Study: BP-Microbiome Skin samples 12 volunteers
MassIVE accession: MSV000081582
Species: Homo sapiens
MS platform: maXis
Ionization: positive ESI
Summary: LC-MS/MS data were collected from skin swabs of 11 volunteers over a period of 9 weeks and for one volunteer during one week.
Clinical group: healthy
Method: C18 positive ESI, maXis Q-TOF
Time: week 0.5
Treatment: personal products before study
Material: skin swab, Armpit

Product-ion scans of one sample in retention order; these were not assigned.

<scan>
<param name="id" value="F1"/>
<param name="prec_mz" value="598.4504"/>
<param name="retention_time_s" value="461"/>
<m_z>117.0941 177.1115 223.0946 298.2495 370.8800 381.8557 397.1562 400.2683 415.3177 416.2460 505.3597 529.0894 550.3980 550.8365 553.4399 579.4160 582.4730 598.4500</m_z>
<rel_int>21 20 20 16 22 15 19 16 25 19 16 20 15 19 26 14 17 100</rel_int>
</scan>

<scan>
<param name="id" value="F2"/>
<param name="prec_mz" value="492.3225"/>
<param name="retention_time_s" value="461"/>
<m_z>183.0603 184.8858 216.9203 251.0437 261.1498 283.2579 285.8501 286.9233 307.1206 339.9422 363.1671 364.1789 432.8094 444.7645 449.3924 475.3020 478.7103 479.3978</m_z>
<rel_int>55 38 45 41 48 50 43 59 36 43 56 53 52 40 40 100 41 38</rel_int>
</scan>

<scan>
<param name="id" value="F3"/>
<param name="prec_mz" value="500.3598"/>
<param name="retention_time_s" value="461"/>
<m_z>105.0271 111.0917 132.9868 149.0587 193.1999 213.0379 217.1165 226.9414 281.8644 295.0891 342.9801 363.8805 394.2102 398.3258 472.2169 481.4239 498.2924 498.3501</m_z>
<rel_int>33 29 19 100 25 27 42 33 19 22 27 21 21 26 29 30 31 19</rel_int>
</scan>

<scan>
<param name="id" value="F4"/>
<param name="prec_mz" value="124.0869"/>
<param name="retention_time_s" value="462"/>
<m_z>113.1799 124.0876</m_z>
<rel_int>30 100</rel_int>
</scan>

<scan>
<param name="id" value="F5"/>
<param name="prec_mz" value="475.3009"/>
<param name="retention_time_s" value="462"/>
<m_z>125.0284 145.0815 199.0264 203.1760 216.9318 251.0454 251.9321 274.8759 279.8885 284.0545 284.2723 363.1654 415.2364 419.2687 420.2339 421.2329 455.0949 455.3452</m_z>
<rel_int>32 34 37 41 49 50 62 42 43 43 61 100 35 52 32 38 34 41</rel_int>
</scan>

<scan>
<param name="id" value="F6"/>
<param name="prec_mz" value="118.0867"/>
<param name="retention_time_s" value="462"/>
<m_z>117.9798 118.0862 118.1180</m_z>
<rel_int>14 100 7</rel_int>
</scan>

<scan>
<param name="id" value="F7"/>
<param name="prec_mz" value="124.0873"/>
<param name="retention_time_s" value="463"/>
<m_z>83.8868 124.0872</m_z>
<rel_int>24 100</rel_int>
</scan>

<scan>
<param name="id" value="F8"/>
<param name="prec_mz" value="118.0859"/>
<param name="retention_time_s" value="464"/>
<m_z>99.9419 118.0861</m_z>
<rel_int>43 100</rel_int>
</scan>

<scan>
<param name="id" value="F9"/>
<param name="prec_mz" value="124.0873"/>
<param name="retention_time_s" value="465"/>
<m_z>105.9357 124.0867</m_z>
<rel_int>23 100</rel_int>
</scan>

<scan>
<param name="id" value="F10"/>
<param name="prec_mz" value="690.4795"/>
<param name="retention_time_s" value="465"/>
<m_z>107.0867 149.0599 175.1119 187.0846 227.1992 228.2282 244.8519 252.8895 285.1382 341.2045 359.1749 361.0914 424.8850 548.3483 566.0812 682.8334 688.5160 690.4825</m_z>
<rel_int>44 100 50 40 28 40 36 34 44 42 40 43 32 31 30 32 30 54</rel_int>
</scan>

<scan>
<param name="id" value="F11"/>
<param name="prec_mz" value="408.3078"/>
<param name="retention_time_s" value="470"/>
<m_z>81.0168 82.0183 89.0624 137.9404 221.1737 236.1582 250.1799 252.8641 253.1708 268.1807 301.1335 302.8020 331.1229 362.3010 391.3224 391.3539 392.3613 406.3005</m_z>
<rel_int>50 23 35 27 54 36 100 66 58 41 30 25 50 46 34 28 30 23</rel_int>
</scan>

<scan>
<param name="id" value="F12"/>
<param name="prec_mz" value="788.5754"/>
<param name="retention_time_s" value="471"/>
<m_z>133.0818 135.0073 140.0686 179.1039 220.9294 336.2249 354.8401 378.3058 409.8103 413.2906 439.3769 447.1323 469.3530 627.4043 759.9323 785.2330 785.4447 788.5787</m_z>
<rel_int>62 54 32 33 41 48 44 43 36 43 43 32 33 37 35 61 40 100</rel_int>
</scan>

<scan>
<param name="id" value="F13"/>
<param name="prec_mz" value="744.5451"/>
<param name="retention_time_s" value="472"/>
<m_z>117.0553 117.0876 175.0985 266.1335 306.9254 314.0184 317.1473 352.8990 371.2474 408.8126 409.7979 444.7811 524.8087 540.7397 569.1542 639.8438 716.6484 744.5392</m_z>
<rel_int>40 39 47 43 42 38 46 38 48 37 38 39 36 44 43 59 51 100</rel_int>
</scan>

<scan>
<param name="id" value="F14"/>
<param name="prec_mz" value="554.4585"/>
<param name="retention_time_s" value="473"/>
<m_z>196.1261 209.0152 227.0253 264.8865 285.0240 286.0014 301.2131 327.1974 327.2348 332.2163 333.1736 343.3227 374.7261 456.7679 537.4356 538.4484 551.1773 554.4534</m_z>
<rel_int>25 26 21 29 26 24 94 25 27 29 23 21 29 27 59 31 25 100</rel_int>
</scan>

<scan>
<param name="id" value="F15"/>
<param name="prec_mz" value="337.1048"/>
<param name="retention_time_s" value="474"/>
<m_z>87.8937 151.0978 173.0842 184.0353 189.1048 220.8526 265.1357 279.1576 300.8162 319.2717 334.8484 337.1044</m_z>
<rel_int>33 67 68 75 99 46 47 58 40 68 36 100</rel_int>
</scan>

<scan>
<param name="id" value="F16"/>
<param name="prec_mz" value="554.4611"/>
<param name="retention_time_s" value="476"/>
<m_z>89.0649 127.1469 133.0900 141.1694 173.0815 177.1109 209.0209 241.1177 285.0060 299.0560 301.2162 371.1033 517.4119 533.6995 537.4375 538.4399 540.5042 554.4611</m_z>
<rel_int>20 14 18 11 11 18 11 15 11 19 12 35 11 11 77 27 12 100</rel_int>
</scan>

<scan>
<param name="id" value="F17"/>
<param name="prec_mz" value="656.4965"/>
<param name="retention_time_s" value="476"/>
<m_z>133.0854 140.0685 151.0758 205.1076 226.9534 240.1802 305.1831 310.2150 322.7800 347.2937 420.1487 451.1260 508.7752 511.3298 587.1987 627.4838 639.4622 656.4905</m_z>
<rel_int>14 12 14 15 16 14 15 12 13 13 16 12 13 12 13 13 13 100</rel_int>
</scan>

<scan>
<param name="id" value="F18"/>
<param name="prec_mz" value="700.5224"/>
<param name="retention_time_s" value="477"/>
<m_z>133.0877 200.9438 256.9551 279.0612 297.0833 328.7504 361.2572 362.9330 414.7831 443.3150 459.3162 460.9879 507.0817 530.8421 536.6980 563.4398 636.7250 700.5186</m_z>
<rel_int>68 34 26 26 32 32 51 36 36 32 46 32 24 22 28 26 26 100</rel_int>
</scan>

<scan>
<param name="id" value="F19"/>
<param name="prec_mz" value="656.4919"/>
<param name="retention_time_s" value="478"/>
<m_z>99.0574 156.8873 197.2300 205.1161 252.9587 280.9072 284.0144 299.9340 315.9624 327.2921 337.1073 509.1427 586.7938 590.3773 631.6634 636.3937 653.4267 656.5003</m_z>
<rel_int>25 24 39 30 28 27 39 25 32 35 26 26 31 26 32 31 32 100</rel_int>
</scan>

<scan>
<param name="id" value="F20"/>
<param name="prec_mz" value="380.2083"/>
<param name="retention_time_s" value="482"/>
<m_z>90.9711 131.0704 168.0346 189.0036 191.0040 203.0232 213.0495 217.0901 235.0962 239.1123 269.1060 290.8088 310.8351 355.1921 357.1904 358.1995 359.1828 361.3376</m_z>
<rel_int>38 34 27 34 36 32 24 28 27 42 30 25 32 34 50 29 100 34</rel_int>
</scan>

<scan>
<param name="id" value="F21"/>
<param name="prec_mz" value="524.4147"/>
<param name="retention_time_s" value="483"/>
<m_z>100.0851 144.9380 184.0758 211.0925 268.7344 275.9814 285.2757 313.2723 381.3277 418.3131 439.3145 449.3925 479.4042 480.3756 480.7831 521.3344 521.8304 524.4159</m_z>
<rel_int>22 19 27 22 22 22 19 16 21 18 18 21 20 18 24 20 21 100</rel_int>
</scan>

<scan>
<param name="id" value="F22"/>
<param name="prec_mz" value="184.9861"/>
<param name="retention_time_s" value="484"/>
<m_z>114.9549 116.9758 117.9756 151.1124 161.9706 168.0295 179.9797 181.9700 184.9858</m_z>
<rel_int>38 50 12 38 100 50 39 54 26</rel_int>
</scan>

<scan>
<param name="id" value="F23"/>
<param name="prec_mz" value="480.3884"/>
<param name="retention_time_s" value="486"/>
<m_z>133.0875 184.9749 242.8453 259.1682 284.1451 329.3021 332.3502 405.3512 412.8459 424.7821 435.3654 436.3716 437.2166 443.0513 448.2677 465.3945 478.4362 480.3876</m_z>
<rel_int>27 18 22 19 19 20 20 24 25 22 35 31 18 19 19 22 21 100</rel_int>
</scan>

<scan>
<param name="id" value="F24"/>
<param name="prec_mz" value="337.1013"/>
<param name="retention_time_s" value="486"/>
<m_z>190.9022 256.0159 271.1512 281.1272 300.8022 319.2786</m_z>
<rel_int>65 73 48 100 38 86</rel_int>
</scan>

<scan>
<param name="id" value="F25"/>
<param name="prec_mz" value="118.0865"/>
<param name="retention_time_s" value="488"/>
<m_z>79.4639 110.1612 118.0851</m_z>
<rel_int>3 25 100</rel_int>
</scan>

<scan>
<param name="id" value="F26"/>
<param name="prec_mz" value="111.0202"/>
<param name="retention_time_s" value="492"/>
<m_z>88.0078 100.0075 106.0114 107.0116 109.0250</m_z>
<rel_int>90 14 83 100 79</rel_int>
</scan>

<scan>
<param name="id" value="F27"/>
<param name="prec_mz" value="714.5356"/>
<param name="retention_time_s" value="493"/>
<m_z>113.1292 117.0489 117.0919 127.1604 205.1105 221.1362 239.1554 255.0753 290.1041 316.9387 329.1904 342.7814 345.1040 348.0314 349.2749 451.1979 478.3146 714.5378</m_z>
<rel_int>18 15 16 20 29 18 16 18 19 16 14 17 15 18 16 16 15 100</rel_int>
</scan>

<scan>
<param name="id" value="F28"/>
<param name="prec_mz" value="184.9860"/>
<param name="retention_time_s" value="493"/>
<m_z>114.9613 115.9610 116.9715 117.9583 125.9728 143.9560 161.9676 167.1057 169.0825 171.9822 179.9803 180.0016</m_z>
<rel_int>100 39 26 32 39 16 39 34 52 42 48 59</rel_int>
</scan>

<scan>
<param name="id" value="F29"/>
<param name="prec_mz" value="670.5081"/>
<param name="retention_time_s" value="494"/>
<m_z>96.9204 113.1334 181.0941 184.8939 187.1062 187.1389 205.1076 241.1455 256.8373 265.1421 303.2310 311.1962 342.7703 365.1485 464.9445 546.8034 566.1232 670.5035</m_z>
<rel_int>19 22 24 29 22 29 27 20 31 24 22 24 20 26 24 21 29 100</rel_int>
</scan>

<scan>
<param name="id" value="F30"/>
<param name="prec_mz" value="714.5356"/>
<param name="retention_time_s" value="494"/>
<m_z>99.1149 143.1105 160.9749 161.0808 171.1360 176.0970 235.1054 244.0933 268.9723 295.0959 345.2739 360.7587 434.1089 442.8715 470.3828 647.6721 678.6782 714.5347</m_z>
<rel_int>57 42 45 58 42 40 79 40 43 42 75 43 45 50 49 42 52 100</rel_int>
</scan>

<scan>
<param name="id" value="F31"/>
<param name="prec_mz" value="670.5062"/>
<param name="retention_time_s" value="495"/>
<m_z>89.0598 97.1025 111.1168 195.9673 204.0924 233.0705 265.1550 273.1977 426.7469 442.8295 466.3857 475.3105 505.3338 513.3140 551.2143 595.2078 668.5131 670.5104</m_z>
<rel_int>40 27 27 24 34 23 30 34 30 33 25 29 27 38 24 27 31 100</rel_int>
</scan>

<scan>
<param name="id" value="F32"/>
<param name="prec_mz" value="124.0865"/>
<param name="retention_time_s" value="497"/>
<m_z>102.1198 124.0871</m_z>
<rel_int>9 100</rel_int>
</scan>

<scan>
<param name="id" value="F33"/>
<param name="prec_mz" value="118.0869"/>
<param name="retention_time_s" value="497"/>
<m_z>96.1176 118.0848</m_z>
<rel_int>12 100</rel_int>
</scan>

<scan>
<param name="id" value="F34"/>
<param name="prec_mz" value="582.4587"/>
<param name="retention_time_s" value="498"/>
<m_z>80.9523 85.1038 89.0605 175.0327 181.9484 186.8832 227.2049 233.1706 260.8157 275.2585 284.7788 293.1525 299.0739 388.7976 451.7510 562.1803 580.4976 582.4579</m_z>
<rel_int>28 18 19 21 20 25 19 23 19 21 16 17 16 19 21 16 22 100</rel_int>
</scan>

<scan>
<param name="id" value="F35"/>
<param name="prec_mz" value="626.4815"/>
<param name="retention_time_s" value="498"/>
<m_z>127.1468 133.0877 161.1205 183.2082 263.1388 297.2408 328.8909 402.8375 425.2984 441.3206 469.3871 475.3105 596.6199 611.4725 624.4197 624.6582 624.9067 626.4808</m_z>
<rel_int>39 44 35 41 25 25 27 32 31 27 27 27 27 50 31 36 42 100</rel_int>
</scan>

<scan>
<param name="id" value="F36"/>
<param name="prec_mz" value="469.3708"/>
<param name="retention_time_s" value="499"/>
<m_z>137.1290 153.1401 168.0397 171.1151 189.1593 190.1778 208.1681 210.7517 211.0433 218.9128 219.1422 282.8430 311.2907 408.1897 418.8171 433.3056 466.3770 466.5273</m_z>
<rel_int>49 72 69 94 100 91 91 56 78 87 65 62 53 51 51 56 63 69</rel_int>
</scan>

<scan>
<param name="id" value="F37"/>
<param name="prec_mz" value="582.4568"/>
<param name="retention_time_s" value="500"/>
<m_z>133.0913 149.9783 184.8886 187.1526 198.8696 208.9090 219.0689 291.2227 299.2633 317.1441 355.1974 412.8463 475.3327 520.7140 540.7310 545.7119 580.4791 582.4515</m_z>
<rel_int>43 59 35 35 37 41 64 41 36 50 51 43 39 45 36 39 35 100</rel_int>
</scan>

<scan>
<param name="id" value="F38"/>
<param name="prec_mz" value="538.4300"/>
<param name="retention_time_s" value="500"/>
<m_z>140.0663 169.1912 184.8917 200.8566 211.1301 215.9348 253.2152 285.1852 301.2130 309.8687 388.7471 401.7295 468.7159 470.7194 493.4109 494.4350 495.7266 538.4369</m_z>
<rel_int>47 42 36 36 48 44 36 31 30 48 49 34 36 36 32 32 33 100</rel_int>
</scan>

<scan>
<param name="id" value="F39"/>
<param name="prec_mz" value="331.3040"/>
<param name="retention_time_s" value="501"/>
<m_z>99.0575 113.0785 125.0285 139.1431 149.0603 160.1235 186.0825 236.8827 246.8903 254.9547 262.8263 293.9292 299.8274 306.8942 309.8790 309.9035 313.2933 331.3062</m_z>
<rel_int>27 32 39 33 100 42 42 30 32 29 45 36 18 33 41 23 39 43</rel_int>
</scan>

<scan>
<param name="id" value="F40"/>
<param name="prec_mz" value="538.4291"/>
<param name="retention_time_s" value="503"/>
<m_z>90.9768 139.0282 140.0685 140.9050 177.1115 189.1485 190.9161 264.8445 282.2718 283.1760 304.2324 324.7044 377.3253 474.6566 502.5394 521.4398 522.4390 523.4073</m_z>
<rel_int>58 49 42 43 51 49 60 62 50 57 41 40 100 42 48 57 39 52</rel_int>
</scan>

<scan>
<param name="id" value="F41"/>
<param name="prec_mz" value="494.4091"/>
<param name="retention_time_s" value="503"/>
<m_z>89.0592 133.0854 177.1178 184.8895 239.1462 243.2834 255.2659 256.9648 270.3158 276.1631 280.8908 295.8512 378.8202 388.7077 449.3928 450.3896 489.9803 494.4102</m_z>
<rel_int>51 32 25 54 39 25 28 35 31 29 26 34 26 33 100 53 36 51</rel_int>
</scan>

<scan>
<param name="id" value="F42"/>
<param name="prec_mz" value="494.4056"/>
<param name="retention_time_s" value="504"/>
<m_z>134.0919 135.0859 135.1021 163.0727 171.0061 206.1283 221.1393 239.1532 244.8550 270.3146 299.2977 327.2314 354.0730 355.1211 359.8721 449.3792 475.4237 494.4036</m_z>
<rel_int>30 31 28 25 26 39 30 30 33 34 27 32 29 25 30 74 28 100</rel_int>
</scan>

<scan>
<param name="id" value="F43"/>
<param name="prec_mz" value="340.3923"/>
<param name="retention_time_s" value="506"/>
<m_z>94.9945 126.0330 174.9697 184.8857 201.8437 224.9095 225.0108 277.0292 279.9984 301.1403 320.7509 325.3925 334.9356 340.3935</m_z>
<rel_int>17 35 16 13 3 18 20 31 19 24 17 10 7 100</rel_int>
</scan>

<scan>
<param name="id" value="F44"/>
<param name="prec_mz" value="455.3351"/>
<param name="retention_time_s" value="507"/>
<m_z>82.9444 173.0135 184.8938 200.9212 202.9920 207.0595 216.9436 244.8205 260.9666 320.2597 343.1493 373.9988 383.3565 387.4191 404.7630 447.8258 452.5076 455.3351</m_z>
<rel_int>39 46 35 27 33 39 27 38 32 33 26 37 29 27 24 47 30 100</rel_int>
</scan>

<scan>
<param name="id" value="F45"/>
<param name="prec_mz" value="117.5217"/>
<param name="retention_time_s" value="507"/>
<m_z>116.9693</m_z>
<rel_int>100</rel_int>
</scan>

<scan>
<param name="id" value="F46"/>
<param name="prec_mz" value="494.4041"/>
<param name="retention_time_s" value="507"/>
<m_z>89.0605 133.0831 151.1001 208.8886 212.2493 216.8411 223.1034 252.8860 270.3138 291.9862 294.2052 299.8548 363.1677 420.3319 449.3855 456.9885 469.2665 477.4148</m_z>
<rel_int>59 49 53 43 56 49 46 46 40 50 67 49 40 46 100 48 62 57</rel_int>
</scan>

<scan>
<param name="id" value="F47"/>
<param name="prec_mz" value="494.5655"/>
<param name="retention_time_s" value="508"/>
<m_z>137.1011 160.0479 177.1167 195.1195 270.3137 315.2914 334.2991 352.9214 355.1320 382.9635 404.7590 448.7350 455.2224 475.3972 477.4174 480.3949 484.2718 494.5643</m_z>
<rel_int>22 29 27 22 21 25 24 19 22 19 26 25 61 21 21 18 41 100</rel_int>
</scan>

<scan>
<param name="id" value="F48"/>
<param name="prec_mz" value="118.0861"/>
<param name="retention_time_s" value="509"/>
<m_z>116.9757 118.0854</m_z>
<rel_int>43 100</rel_int>
</scan>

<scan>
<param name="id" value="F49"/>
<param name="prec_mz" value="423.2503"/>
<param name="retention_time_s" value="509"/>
<m_z>145.0193 158.9959 159.0310 174.9922 179.0033 190.9984 195.1250 199.0306 285.1245 310.8349 357.1880 377.2163 395.2347 396.2417 400.2330 405.3632 406.2562 407.3508</m_z>
<rel_int>44 62 46 48 53 43 55 54 48 61 52 55 64 100 53 45 49 53</rel_int>
</scan>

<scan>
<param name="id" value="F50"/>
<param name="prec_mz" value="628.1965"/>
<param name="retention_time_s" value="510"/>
<m_z>167.0491 207.0310 223.0636 224.0680 225.0457 265.0255 268.0112 284.8191 297.0804 300.0633 355.0689 356.0787 359.0404 367.2403 371.0983 445.1180 621.2000 626.4894</m_z>
<rel_int>27 25 32 29 25 32 31 25 35 29 74 23 27 25 100 30 23 70</rel_int>
</scan>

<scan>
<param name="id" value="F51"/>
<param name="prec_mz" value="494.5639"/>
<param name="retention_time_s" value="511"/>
<m_z>83.0875 155.0204 158.9583 177.1193 184.8884 242.8462 242.8927 252.8734 297.8238 310.8349 311.1714 328.8044 464.8842 465.7762 478.4143 479.2060 479.3888 491.7946</m_z>
<rel_int>46 58 44 47 100 37 39 47 52 42 35 37 46 41 37 43 53 41</rel_int>
</scan>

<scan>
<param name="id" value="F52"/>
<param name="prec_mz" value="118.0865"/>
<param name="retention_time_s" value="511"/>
<m_z>114.9549 118.0872</m_z>
<rel_int>29 100</rel_int>
</scan>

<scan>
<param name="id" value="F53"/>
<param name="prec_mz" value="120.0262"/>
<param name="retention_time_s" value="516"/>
<m_z>99.5111 106.0134 108.5178 116.9715</m_z>
<rel_int>37 58 100 32</rel_int>
</scan>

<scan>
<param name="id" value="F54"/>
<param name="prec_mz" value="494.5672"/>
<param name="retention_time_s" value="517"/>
<m_z>82.9463 89.0624 128.9149 182.0987 188.9053 217.0785 243.9412 251.0528 270.3173 282.8867 327.1269 353.2802 378.8279 404.7472 424.7946 478.4060 492.3771 494.5661</m_z>
<rel_int>26 24 21 30 29 30 25 32 24 30 29 21 32 32 22 26 32 100</rel_int>
</scan>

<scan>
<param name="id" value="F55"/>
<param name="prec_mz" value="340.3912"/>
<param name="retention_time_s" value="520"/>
<m_z>107.0886 109.1058 118.9599 128.1102 162.9049 185.8952 206.8993 208.9086 274.8792 301.0020 303.3034 307.3433 321.3206 338.1080 338.3530 340.3961</m_z>
<rel_int>17 26 14 6 22 22 14 11 21 5 16 15 10 13 11 100</rel_int>
</scan>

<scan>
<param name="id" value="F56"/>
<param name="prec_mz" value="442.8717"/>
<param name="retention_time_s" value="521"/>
<m_z>97.0612 151.1097 162.9022 184.8854 221.1388 221.9229 226.9500 226.9739 295.0954 300.8121 306.8831 385.8120 397.7499 405.9151 417.7594 437.6858 440.2849 441.3141</m_z>
<rel_int>19 42 38 31 31 33 49 52 26 31 47 37 46 54 57 24 29 100</rel_int>
</scan>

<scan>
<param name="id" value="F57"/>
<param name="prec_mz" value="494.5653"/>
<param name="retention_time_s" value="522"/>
<m_z>115.0742 155.0228 158.9632 183.9623 240.9692 242.2764 270.3134 296.3434 300.8365 308.9135 310.8347 346.7786 382.7687 399.2145 450.3743 477.3450 492.5485 494.5633</m_z>
<rel_int>13 15 14 19 13 18 15 13 17 14 14 21 16 13 14 16 15 100</rel_int>
</scan>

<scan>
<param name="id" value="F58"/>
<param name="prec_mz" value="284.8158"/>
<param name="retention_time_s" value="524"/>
<m_z>80.9506 148.9357 158.9985 210.8904 212.8841 215.2751 218.9217 220.8585 223.1659 225.0855 237.8905 239.1462 251.9008 253.9083 261.8925 265.2522 266.2925 268.1416</m_z>
<rel_int>59 87 75 69 100 59 60 85 72 68 55 63 51 80 60 72 53 67</rel_int>
</scan>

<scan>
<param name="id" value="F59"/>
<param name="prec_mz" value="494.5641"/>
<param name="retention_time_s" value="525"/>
<m_z>90.9808 107.9689 136.0765 164.8850 180.9176 191.1826 242.8432 251.0433 270.3126 298.3510 300.8299 336.8083 356.8425 363.1754 369.8240 449.3965 479.3977 494.5693</m_z>
<rel_int>21 17 19 17 18 22 18 17 19 21 16 18 16 20 19 21 17 100</rel_int>
</scan>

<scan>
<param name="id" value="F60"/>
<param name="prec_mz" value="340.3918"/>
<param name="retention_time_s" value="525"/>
<m_z>109.1018 174.9355 175.1512 180.9176 190.9072 192.9762 194.1987 254.2822 256.9774 273.1386 278.7027 300.7989 322.7836 338.3460 340.3945</m_z>
<rel_int>20 18 41 30 24 3 18 22 13 29 32 6 19 26 100</rel_int>
</scan>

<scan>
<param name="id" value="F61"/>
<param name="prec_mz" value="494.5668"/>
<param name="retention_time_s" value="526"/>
<m_z>90.9824 161.1287 216.9261 228.1138 282.8264 298.3421 298.8574 364.4077 404.7470 410.0595 414.7749 446.8000 449.3880 467.7562 479.4107 489.6941 491.3363 494.5669</m_z>
<rel_int>20 16 15 12 13 13 13 15 14 20 15 12 13 16 15 12 12 100</rel_int>
</scan>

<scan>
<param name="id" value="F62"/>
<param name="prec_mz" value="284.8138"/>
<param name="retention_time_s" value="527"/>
<m_z>90.9768 100.9720 148.9622 155.9773 207.0996 216.9202 251.9070 252.9113 260.8799 263.9134 279.9039 283.2402</m_z>
<rel_int>31 72 72 68 82 40 75 32 59 76 100 96</rel_int>
</scan>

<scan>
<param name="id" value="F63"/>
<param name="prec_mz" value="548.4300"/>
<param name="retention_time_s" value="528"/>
<m_z>81.0311 96.9224 99.0813 115.1106 115.9675 173.1578 184.8967 204.1494 243.1750 277.2147 307.2427 332.2635 387.2513 446.7626 458.6734 527.9915 537.4954 542.3826</m_z>
<rel_int>57 54 65 71 55 54 61 70 67 61 100 54 61 61 71 73 99 68</rel_int>
</scan>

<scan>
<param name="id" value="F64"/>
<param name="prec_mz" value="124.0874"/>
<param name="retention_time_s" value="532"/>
<m_z>103.0985 124.0881</m_z>
<rel_int>12 100</rel_int>
</scan>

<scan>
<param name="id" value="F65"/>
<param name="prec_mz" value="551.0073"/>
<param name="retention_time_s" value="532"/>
<m_z>89.0567 99.9498 148.9332 185.8764 186.9539 216.9232 217.9257 228.9643 296.8705 298.3628 352.8021 502.6729 535.4553 537.0076 538.0206 538.4962 539.5156 540.0005</m_z>
<rel_int>85 75 76 65 72 58 85 86 61 68 61 64 71 74 60 67 69 100</rel_int>
</scan>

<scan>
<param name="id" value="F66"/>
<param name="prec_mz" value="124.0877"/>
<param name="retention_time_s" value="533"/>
<m_z>93.9800 124.0874</m_z>
<rel_int>12 100</rel_int>
</scan>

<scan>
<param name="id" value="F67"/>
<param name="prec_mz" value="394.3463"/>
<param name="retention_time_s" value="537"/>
<m_z>85.1019 90.9812 158.9632 167.0335 168.0370 179.1649 184.8964 204.0269 212.9477 226.9481 230.9265 322.2505 346.9119 366.7716 372.8999 374.7256 381.0710 394.3487</m_z>
<rel_int>19 16 16 20 13 13 14 14 16 40 13 25 17 14 13 13 15 100</rel_int>
</scan>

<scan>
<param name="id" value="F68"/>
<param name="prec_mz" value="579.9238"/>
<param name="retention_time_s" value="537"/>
<m_z>115.1134 117.0930 173.1532 173.1938 175.1326 184.8910 185.1370 190.8993 214.1573 243.1797 269.7158 272.1990 281.2070 288.1702 330.2512 393.1526 510.7091 577.4454</m_z>
<rel_int>94 81 72 48 42 49 86 38 42 93 72 100 40 41 62 46 49 49</rel_int>
</scan>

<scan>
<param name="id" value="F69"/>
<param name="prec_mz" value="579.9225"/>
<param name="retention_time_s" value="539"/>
<m_z>81.0327 115.1122 115.8966 117.0897 173.1541 185.1384 192.1620 214.1552 233.2037 240.9846 243.1744 248.7927 272.1970 272.7027 301.2217 307.2002 505.3499 572.4105</m_z>
<rel_int>25 100 32 25 66 35 26 27 53 27 38 31 34 26 54 30 31 28</rel_int>
</scan>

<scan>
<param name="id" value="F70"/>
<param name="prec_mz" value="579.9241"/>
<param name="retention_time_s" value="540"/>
<m_z>99.0831 115.1117 173.0814 173.1556 174.9380 177.1139 184.8890 185.1344 233.1826 269.7242 270.2287 272.1995 283.2576 307.9011 310.2252 427.3135 572.4113 577.9424</m_z>
<rel_int>35 82 52 100 36 34 35 38 38 68 38 41 35 37 38 38 35 38</rel_int>
</scan>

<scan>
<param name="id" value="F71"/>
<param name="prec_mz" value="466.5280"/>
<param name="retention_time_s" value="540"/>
<m_z>96.9262 107.0906 114.1420 176.1153 184.8887 185.8925 282.8228 283.1438 284.8155 285.8128 301.0055 309.0987 420.4498 422.3515 440.7191 447.0812 447.4008 466.5307</m_z>
<rel_int>48 52 34 56 32 50 32 30 46 27 30 28 59 31 40 43 40 100</rel_int>
</scan>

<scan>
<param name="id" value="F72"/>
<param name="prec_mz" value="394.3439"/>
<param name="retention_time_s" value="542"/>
<m_z>120.9937 140.9828 158.9645 159.9649 168.0423 169.0488 184.8830 190.9022 202.8956 203.0627 226.9535 242.9019 266.8474 286.7985 323.2550 324.2546 346.7862 394.3421</m_z>
<rel_int>18 27 26 22 35 28 53 17 18 19 22 19 17 21 22 24 18 100</rel_int>
</scan>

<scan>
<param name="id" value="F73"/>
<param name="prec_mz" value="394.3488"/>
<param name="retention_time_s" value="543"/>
<m_z>107.0742 168.8912 184.8884 185.8872 209.1876 226.9516 228.8771 237.1428 250.1572 251.1661 311.1224 322.2581 323.2587 324.7759 348.7957 355.1471 372.7428 379.3193</m_z>
<rel_int>58 47 45 68 54 100 48 49 41 51 60 49 37 45 41 41 27 34</rel_int>
</scan>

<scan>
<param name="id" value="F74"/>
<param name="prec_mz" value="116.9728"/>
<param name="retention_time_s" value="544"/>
<m_z>113.5355</m_z>
<rel_int>100</rel_int>
</scan>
